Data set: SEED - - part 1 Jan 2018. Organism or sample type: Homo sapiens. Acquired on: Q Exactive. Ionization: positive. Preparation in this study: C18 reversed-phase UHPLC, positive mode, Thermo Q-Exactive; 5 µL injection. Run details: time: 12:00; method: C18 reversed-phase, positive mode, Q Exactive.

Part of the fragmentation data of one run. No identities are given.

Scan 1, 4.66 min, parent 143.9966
Big peaks: 79.0180,84.9597,88.0232,121.9661,122.0192 | Mid-size peaks: 56.9652,62.9294,70.0128,102.9702,120.9808 | Small peaks: 60.9580,80.0159,81.0144,89.0211,90.0195,94.0230,97.0077,97.0283,103.9553,116.0019,116.9716,120.0236,134.0123,138.9912

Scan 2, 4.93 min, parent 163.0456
Big peaks: 84.9597,105.0335,113.9638,116.9657,129.0621,139.9821,140.0297,163.0458 | Mid-size peaks: 57.0703,72.9374,90.9476,100.0244,102.9702,120.9806,131.9743,140.9722,156.0334 | Small peaks: 56.9652,77.9606,80.9451,99.0334,110.0367,114.0382,120.0567,122.0196,133.0579,134.0118,138.0336,138.0676,159.9701

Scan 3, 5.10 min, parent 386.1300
Big peaks: 229.1086,230.1166,231.1235,386.1283 | Small peaks: 83.0229,92.0490,156.0111,198.0814,232.9268,249.8101,311.0792,320.1526

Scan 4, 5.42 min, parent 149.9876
Big peaks: 67.9352,87.0040,105.0335,122.0191,126.9718,144.9825 | Mid-size peaks: 86.0064,88.0232,96.0093,99.0030,109.0760,113.9638,128.0192,131.9742,140.0297,140.9510 | Small peaks: 51.9403,57.0725,68.9354,68.9430,79.0180,81.0338,86.0257,95.0311,97.0075,100.0242,104.9853,105.0027,107.0856,107.9501,110.0840,118.9435,132.0038,132.1007,147.0065

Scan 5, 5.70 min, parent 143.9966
Big peaks: 79.0180,84.9598,88.0232,121.9661 | Mid-size peaks: 56.9652,62.9294,70.0128,102.9702,122.0192 | Small peaks: 59.0495,60.9581,80.0160,81.0144,89.0210,90.0194,91.0278,97.0075,97.0283,103.9555,116.9718,120.9808,134.0123

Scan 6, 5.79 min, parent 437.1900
Big peaks: 437.1928 | Mid-size peaks: 373.2242 | Small peaks: 50.9328,104.0033,115.0249,244.7937,435.1046

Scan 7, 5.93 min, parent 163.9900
Big peaks: 72.9375,100.0242,105.0335,113.9637,118.0349,131.9738,139.9821,140.0298 | Mid-size peaks: 67.9446,83.0605,84.9597,90.9475,116.9665,117.9664,140.9724,142.0256 | Small peaks: 50.9596

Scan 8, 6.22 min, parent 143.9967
Big peaks: 79.0180,88.0232,121.9661 | Mid-size peaks: 56.9652,70.0128,84.9598,122.0193 | Small peaks: 62.9294,80.0160,81.0143,89.0211,90.0196,91.0281,97.0284,102.9703,103.9556,116.9718,120.9807

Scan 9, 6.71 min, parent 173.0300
Big peaks: 122.0191,149.9403,150.0141 | Mid-size peaks: 90.9033,99.0031,131.9297,132.0034,148.9769 | Small peaks: 72.0446,102.9476,107.9505,125.9636,130.9659,151.0172,152.9272,155.9744,173.0296

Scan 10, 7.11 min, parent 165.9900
Big peaks: 84.9597,102.9702 | Mid-size peaks: 120.9807,124.0869,142.9669,143.9968 | Small peaks: 56.9652,83.0606,107.0604,115.9641,120.0808,125.0821,125.9640,125.9861,138.9911,143.9755,148.0868

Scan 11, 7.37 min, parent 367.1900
Big peaks: 116.9721,158.9951,173.0102,174.9901,177.0049,189.0056,303.1461,321.1570,339.1681 | Mid-size peaks: 116.9844,130.9999,143.0000,145.0157,157.0157,170.9958,181.0518,185.0108,187.0263,191.0203,195.0672,199.0260,203.0222,214.8198,245.0705,271.2710,344.1714

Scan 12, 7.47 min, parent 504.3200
Big peaks: 319.1096,375.1704,431.2340,487.2985 | Mid-size peaks: 57.0703,59.9677,76.0156,98.0658,238.2328,246.8265,263.0460,357.8102,376.1743,432.2377
